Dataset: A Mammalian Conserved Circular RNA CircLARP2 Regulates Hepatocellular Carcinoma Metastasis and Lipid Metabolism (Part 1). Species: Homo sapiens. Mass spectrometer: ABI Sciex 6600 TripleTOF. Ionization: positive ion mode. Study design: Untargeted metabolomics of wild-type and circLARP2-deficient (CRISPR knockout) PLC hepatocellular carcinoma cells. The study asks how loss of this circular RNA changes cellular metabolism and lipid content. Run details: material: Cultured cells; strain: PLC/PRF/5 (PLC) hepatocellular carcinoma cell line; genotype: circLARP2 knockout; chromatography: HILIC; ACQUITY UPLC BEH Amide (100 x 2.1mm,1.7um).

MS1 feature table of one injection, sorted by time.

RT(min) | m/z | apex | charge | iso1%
1.53 | 425.213 | 2.1e6 | 1 | 16
1.53 | 310.158 | 2.0e6 | 1 | 24
1.53 | 448.290 | 1.9e6 | 1 | 24
1.54 | 532.354 | 6.8e6 | 1 | 37
1.54 | 502.292 | 5.6e6 | 1 | 28
1.54 | 570.354 | 4.2e6 | - | -
1.54 | 634.451 | 3.4e6 | 1 | 35
1.59 | 520.339 | 8.4e6 | 1 | 28
1.59 | 398.362 | 3.7e6 | 1 | 26
1.59 | 284.294 | 3.0e6 | 1 | 22
1.61 | 386.326 | 4.0e6 | 1 | 25
1.61 | 590.425 | 3.4e6 | 1 | 32
1.63 | 354.336 | 1.2e7 | 1 | 24
1.63 | 280.263 | 5.6e6 | 1 | 18
1.63 | 343.331 | 4.7e6 | 1 | 25
1.63 | 546.399 | 3.0e6 | 1 | 30
1.63 | 528.308 | 2.1e6 | 1 | 23
1.63 | 482.324 | 2.1e6 | 1 | 28
1.63 | 712.439 | 1.6e6 | 1 | 39
1.63 | 424.341 | 1.6e6 | 1 | 22
1.70 | 412.341 | 2.4e6 | - | -
1.70 | 357.260 | 1.9e6 | 1 | 19
1.70 | 502.373 | 1.7e6 | 1 | 43
1.70 | 668.412 | 1.6e6 | 1 | 37
1.71 | 466.328 | 8.2e6 | 1 | 25
1.71 | 508.339 | 5.2e6 | 1 | 29
1.71 | 462.414 | 4.7e6 | 1 | 26
1.71 | 252.268 | 3.5e6 | 1 | 18
1.71 | 732.545 | 2.5e6 | 1 | 43
1.71 | 264.268 | 2.4e6 | - | -
1.71 | 332.315 | 2.2e6 | - | -
1.71 | 624.386 | 2.0e6 | 1 | 42
1.71 | 322.271 | 1.7e6 | - | -
1.72 | 300.289 | 2.0e7 | 1 | 21
1.72 | 281.294 | 1.2e7 | - | -
1.72 | 440.370 | 9.4e6 | 1 | 25
1.72 | 546.355 | 4.3e6 | 1 | 32
1.72 | 384.394 | 4.0e6 | - | -
1.72 | 688.519 | 3.3e6 | 1 | 35
1.72 | 580.360 | 2.0e6 | - | -
1.72 | 318.315 | 1.7e6 | - | -
1.74 | 396.344 | 1.5e7 | 1 | 27
1.74 | 644.493 | 3.6e6 | - | -
1.80 | 445.234 | 1.6e7 | 1 | 27
1.80 | 312.325 | 9.8e6 | 1 | 22
1.80 | 427.244 | 6.2e6 | 1 | 32
1.80 | 835.530 | 3.6e6 | 1 | 42
1.80 | 389.267 | 3.3e6 | - | -
1.80 | 508.399 | 3.1e6 | 1 | 37
1.80 | 544.360 | 2.3e6 | - | -
1.80 | 478.351 | 2.2e6 | - | -
1.80 | 784.569 | 2.1e6 | - | -
1.80 | 536.334 | 1.9e6 | - | -
1.80 | 443.218 | 1.8e6 | - | -
1.82 | 407.278 | 2.4e7 | 1 | 24
1.82 | 450.320 | 1.8e7 | 1 | 33
1.82 | 337.200 | 7.4e6 | 1 | 33
1.82 | 600.466 | 5.5e6 | 1 | 33
1.82 | 424.304 | 5.0e6 | 1 | 35
1.82 | 524.334 | 4.7e6 | - | -
1.82 | 495.256 | 3.7e6 | 1 | 44
1.82 | 209.080 | 2.4e6 | - | -
1.82 | 422.289 | 2.3e6 | - | -
1.82 | 511.251 | 2.1e6 | - | -
1.82 | 405.262 | 1.8e6 | - | -
1.83 | 319.190 | 1.9e6 | - | -
1.86 | 444.404 | 1.1e7 | 1 | 41
1.86 | 558.377 | 1.1e7 | 1 | 34
1.86 | 556.440 | 7.7e6 | 1 | 35
1.86 | 398.261 | 7.6e6 | 1 | 28
1.86 | 422.359 | 4.6e6 | - | -
1.86 | 342.372 | 4.2e6 | - | -
1.86 | 913.541 | 3.8e6 | - | -
1.86 | 572.393 | 3.2e6 | 1 | 47
1.86 | 466.386 | 2.2e6 | - | -
1.86 | 586.409 | 2.1e6 | - | -
1.86 | 991.551 | 2.1e6 | - | -
1.86 | 834.612 | 1.7e6 | - | -
1.86 | 526.430 | 1.6e6 | - | -
1.88 | 529.326 | 9.4e6 | - | -
1.89 | 518.321 | 8.9e6 | 1 | 29
1.89 | 302.304 | 8.2e6 | 1 | 21
1.89 | 512.415 | 5.4e6 | 1 | 38
1.89 | 533.355 | 2.9e6 | - | -
1.89 | 790.586 | 2.3e6 | - | -
1.91 | 286.310 | 1.0e7 | 1 | 19
1.91 | 284.294 | 2.7e6 | - | -
1.94 | 279.158 | 4.0e6 | 1 | 21
1.96 | 450.320 | 2.3e7 | - | -
1.96 | 544.336 | 1.6e7 | 1 | 30
1.96 | 550.349 | 1.0e7 | 1 | 31
1.96 | 427.245 | 6.5e6 | 1 | 30
1.96 | 468.389 | 5.2e6 | - | -
1.96 | 658.508 | 5.1e6 | 1 | 54
1.96 | 358.358 | 4.9e6 | - | -
1.96 | 480.367 | 4.8e6 | 1 | 38
1.96 | 702.535 | 4.7e6 | 1 | 44
1.96 | 270.315 | 4.6e6 | 1 | 24
1.96 | 454.292 | 4.4e6 | 1 | 25
1.96 | 339.289 | 3.9e6 | 1 | 20
1.96 | 550.445 | 3.4e6 | 1 | 24
1.96 | 408.323 | 3.2e6 | 1 | 24
1.96 | 746.560 | 3.1e6 | - | -
1.96 | 478.352 | 3.1e6 | - | -
1.96 | 410.409 | 2.8e6 | - | -
1.96 | 338.341 | 2.8e6 | 1 | 18
1.96 | 508.399 | 2.6e6 | 1 | 34
1.96 | 494.383 | 2.5e6 | 1 | 52
1.96 | 372.346 | 2.4e6 | 1 | 26
1.96 | 496.419 | 1.7e6 | - | -
1.96 | 228.232 | 1.6e6 | - | -
1.96 | 529.530 | 1.6e6 | - | -
1.98 | 346.331 | 3.2e6 | 1 | 21
1.98 | 606.307 | 2.2e6 | 1 | 40
1.98 | 504.343 | 1.8e6 | 1 | 31
2.01 | 451.325 | 6.4e6 | - | -
2.01 | 614.482 | 5.6e6 | 1 | 33
2.01 | 422.289 | 2.7e6 | - | -
2.01 | 424.362 | 2.6e6 | 1 | 25
2.01 | 399.394 | 2.4e6 | - | -
2.01 | 503.340 | 2.2e6 | - | -
2.01 | 256.299 | 1.6e6 | - | -
2.03 | 434.338 | 7.4e6 | 1 | 30
2.03 | 336.325 | 6.1e6 | 1 | 19
2.03 | 411.357 | 3.3e6 | 1 | 19
2.04 | 376.318 | 4.0e6 | 1 | 22
2.04 | 354.199 | 2.5e6 | 1 | 24
2.04 | 312.325 | 2.4e6 | 1 | 33
2.04 | 363.098 | 1.9e6 | 1 | 24
2.10 | 360.362 | 1.6e7 | 1 | 28
2.10 | 480.308 | 9.8e6 | 1 | 26
2.10 | 570.456 | 6.0e6 | 1 | 34
2.10 | 510.355 | 3.3e6 | 1 | 29
2.10 | 352.320 | 3.2e6 | 1 | 26
2.10 | 414.357 | 2.9e6 | 1 | 29
2.10 | 409.271 | 2.7e6 | 1 | 23
2.10 | 666.432 | 2.5e6 | 1 | 39
2.10 | 502.327 | 2.3e6 | - | -
2.10 | 548.370 | 2.2e6 | 1 | 26
2.10 | 502.290 | 2.1e6 | - | -
2.10 | 508.302 | 1.6e6 | - | -
2.12 | 529.356 | 1.7e7 | 1 | 26
2.12 | 526.430 | 4.9e6 | 1 | 29
2.12 | 408.293 | 3.0e6 | 1 | 27
2.12 | 497.194 | 2.4e6 | - | -
2.12 | 498.201 | 2.2e6 | 1 | 26
2.12 | 496.187 | 1.7e6 | - | -
2.12 | 344.352 | 1.6e6 | 1 | 19
2.19 | 328.320 | 2.2e6 | 1 | 21
2.21 | 389.268 | 6.3e6 | 1 | 30
2.21 | 482.404 | 3.9e6 | 1 | 28
2.22 | 506.360 | 1.2e7 | 1 | 27
2.22 | 302.245 | 1.1e7 | 1 | 17
2.22 | 263.236 | 1.0e7 | 1 | 20
2.22 | 507.271 | 8.3e6 | - | -
2.22 | 482.360 | 7.1e6 | 1 | 29
2.22 | 364.215 | 6.2e6 | 1 | 20
2.22 | 245.226 | 3.7e6 | 1 | 22
2.22 | 559.519 | 3.4e6 | 1 | 39
2.22 | 398.262 | 3.0e6 | 1 | 34
2.22 | 502.373 | 2.5e6 | 1 | 44
2.27 | 438.297 | 2.1e7 | 1 | 22
2.27 | 460.279 | 3.6e6 | 1 | 25
2.27 | 482.261 | 2.6e6 | 1 | 21
2.29 | 508.376 | 3.5e6 | 1 | 33
2.38 | 464.313 | 7.5e6 | 1 | 24
2.38 | 672.524 | 2.1e6 | 1 | 41
2.39 | 650.438 | 2.3e6 | 1 | 41
2.41 | 430.234 | 4.8e6 | 1 | 24
2.41 | 226.146 | 4.4e6 | 1 | 15
2.41 | 288.921 | 2.2e6 | - | -
2.41 | 211.123 | 1.8e6 | 1 | 17
2.43 | 309.326 | 4.9e6 | 1 | 21
2.43 | 534.451 | 4.2e6 | 1 | 40
2.43 | 446.420 | 3.6e6 | 1 | 27
2.43 | 429.226 | 3.6e6 | - | -
2.43 | 428.218 | 3.6e6 | - | -
2.43 | 628.498 | 2.2e6 | 1 | 38
2.43 | 355.281 | 1.9e6 | 1 | 21
2.48 | 402.393 | 1.4e7 | 1 | 26
2.48 | 354.336 | 2.5e6 | 1 | 25
2.52 | 584.472 | 2.4e6 | 1 | 30
2.52 | 424.375 | 1.9e6 | 1 | 22
2.59 | 415.042 | 1.1e7 | 1 | 15
2.59 | 737.454 | 3.1e6 | 1 | 53
2.59 | 540.446 | 2.3e6 | 1 | 31
2.59 | 512.336 | 2.2e6 | 1 | 36
2.59 | 408.292 | 2.1e6 | 1 | 21
2.59 | 319.190 | 1.9e6 | 1 | 18
2.60 | 387.267 | 1.1e7 | 1 | 19
2.60 | 428.373 | 7.8e6 | 1 | 26
2.60 | 330.245 | 4.3e6 | 1 | 19
2.68 | 524.370 | 2.2e7 | 1 | 29
2.68 | 427.302 | 4.3e6 | 1 | 25
2.68 | 546.352 | 2.5e6 | 1 | 30
2.75 | 376.318 | 8.5e6 | 1 | 25
2.75 | 413.282 | 4.0e6 | 1 | 24
2.75 | 326.305 | 2.0e6 | 1 | 23
2.75 | 354.336 | 2.0e6 | 1 | 32
2.77 | 297.289 | 4.5e6 | 1 | 19
